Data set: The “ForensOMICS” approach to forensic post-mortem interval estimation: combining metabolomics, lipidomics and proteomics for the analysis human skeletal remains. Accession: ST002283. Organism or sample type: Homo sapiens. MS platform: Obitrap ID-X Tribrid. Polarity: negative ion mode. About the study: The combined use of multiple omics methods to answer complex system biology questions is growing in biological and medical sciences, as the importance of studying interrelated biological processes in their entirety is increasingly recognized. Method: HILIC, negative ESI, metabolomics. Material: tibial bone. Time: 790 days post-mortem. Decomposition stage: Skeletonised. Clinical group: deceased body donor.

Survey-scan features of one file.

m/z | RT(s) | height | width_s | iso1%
527.869 | 2 | 2.4e4 | 4 | -
510.819 | 3 | 2.3e4 | 11 | -
377.300 | 17 | 2.4e4 | 23 | -
641.374 | 24 | 3.4e4 | 7 | -
730.766 | 24 | 2.3e4 | 9 | -
377.300 | 39 | 2.5e4 | 21 | -
582.818 | 39 | 2.5e4 | 13 | -
747.426 | 43 | 2.3e4 | 23 | -
782.768 | 45 | 2.5e4 | 22 | -
430.926 | 45 | 2.2e4 | 11 | -
368.888 | 49 | 2.9e4 | 18 | -
610.826 | 52 | 2.5e4 | 19 | -
727.387 | 55 | 2.3e4 | 42 | -
731.329 | 57 | 3.2e4 | 6 | -
518.300 | 57 | 2.2e4 | 35 | -
788.783 | 66 | 2.4e4 | 18 | -
624.866 | 69 | 2.4e4 | 72 | -
447.254 | 80 | 2.5e4 | 6 | -
397.087 | 86 | 3.4e4 | 9 | -
354.029 | 86 | 2.9e4 | 10 | -
697.408 | 86 | 2.6e4 | 7 | -
512.175 | 86 | 2.7e4 | 8 | 44
422.300 | 87 | 4.0e4 | 7 | -
377.243 | 87 | 4.5e4 | 8 | -
625.448 | 87 | 4.1e4 | 7 | 47
641.374 | 87 | 3.8e4 | 8 | 45
648.368 | 87 | 3.7e4 | 24 | -
422.111 | 87 | 3.6e4 | 6 | -
683.420 | 87 | 2.6e4 | 7 | -
465.168 | 87 | 2.6e4 | 5 | -
367.086 | 87 | 2.5e4 | 10 | -
463.325 | 87 | 2.4e4 | 18 | -
493.358 | 88 | 1.1e5 | 19 | 31
405.302 | 88 | 9.9e4 | 9 | 30
511.174 | 88 | 8.0e4 | 7 | -
421.278 | 88 | 5.0e4 | 7 | -
763.573 | 88 | 4.6e4 | 5 | 55
561.301 | 88 | 4.5e4 | 13 | -
469.127 | 88 | 3.7e4 | 7 | 37
536.197 | 88 | 3.3e4 | 8 | 52
572.341 | 88 | 3.1e4 | 6 | 55
805.620 | 88 | 2.9e4 | 8 | -
460.308 | 88 | 2.4e4 | 7 | -
366.086 | 88 | 2.3e4 | 9 | -
359.261 | 88 | 2.3e4 | 7 | -
377.299 | 89 | 5.4e4 | 7 | -
730.436 | 89 | 4.9e4 | 7 | 54
527.288 | 89 | 4.7e4 | 6 | 44
600.373 | 89 | 4.3e4 | 8 | 62
375.256 | 89 | 3.8e4 | 7 | -
377.294 | 89 | 3.3e4 | 6 | -
586.358 | 89 | 2.3e4 | 6 | 36
569.334 | 89 | 1.1e5 | 6 | 44
420.321 | 89 | 6.6e4 | 7 | -
451.308 | 89 | 6.4e4 | 8 | -
806.623 | 89 | 3.0e4 | 5 | -
494.150 | 89 | 2.9e4 | 15 | 43
772.483 | 89 | 2.3e4 | 20 | 63
370.160 | 91 | 7.8e4 | 7 | -
671.374 | 91 | 7.4e4 | 2 | 56
629.327 | 91 | 5.5e4 | 2 | -
609.274 | 91 | 4.3e4 | 7 | -
638.324 | 91 | 3.6e4 | 4 | -
413.122 | 92 | 9.3e4 | 5 | -
595.276 | 92 | 4.6e4 | 8 | -
489.266 | 92 | 3.8e4 | 7 | -
519.298 | 92 | 3.6e4 | 6 | -
490.099 | 92 | 3.4e4 | 6 | -
384.176 | 92 | 3.3e4 | 5 | -
453.197 | 92 | 3.2e4 | 5 | -
1041.487 | 92 | 3.1e4 | 4 | -
997.476 | 92 | 3.0e4 | 5 | -
604.185 | 92 | 2.6e4 | 3 | -
727.387 | 92 | 8.8e4 | 8 | -
432.992 | 92 | 3.7e4 | 4 | -
798.424 | 92 | 3.2e4 | 5 | -
447.263 | 93 | 8.4e4 | 8 | -
873.608 | 93 | 3.0e4 | 5 | -
369.176 | 93 | 3.8e4 | 4 | -
383.105 | 93 | 3.8e4 | 4 | -
1140.525 | 93 | 3.7e4 | 4 | -
1012.473 | 93 | 3.3e4 | 4 | -
452.163 | 93 | 3.1e4 | 5 | -
413.202 | 93 | 2.7e4 | 5 | -
407.167 | 94 | 9.6e4 | 6 | -
388.084 | 94 | 9.4e4 | 6 | -
373.121 | 94 | 5.7e4 | 5 | -
356.181 | 94 | 5.6e4 | 5 | -
439.282 | 94 | 5.1e4 | 6 | -
926.445 | 94 | 5.1e4 | 9 | -
1061.496 | 94 | 4.8e4 | 4 | -
1114.521 | 94 | 4.5e4 | 5 | -
411.268 | 94 | 4.5e4 | 12 | -
404.148 | 94 | 4.3e4 | 4 | -
1166.544 | 94 | 3.9e4 | 6 | -
1090.509 | 94 | 3.9e4 | 4 | -
1057.496 | 94 | 3.8e4 | 3 | -
1133.025 | 94 | 3.8e4 | 4 | -
1108.536 | 94 | 3.6e4 | 4 | -
399.187 | 94 | 2.8e4 | 5 | -
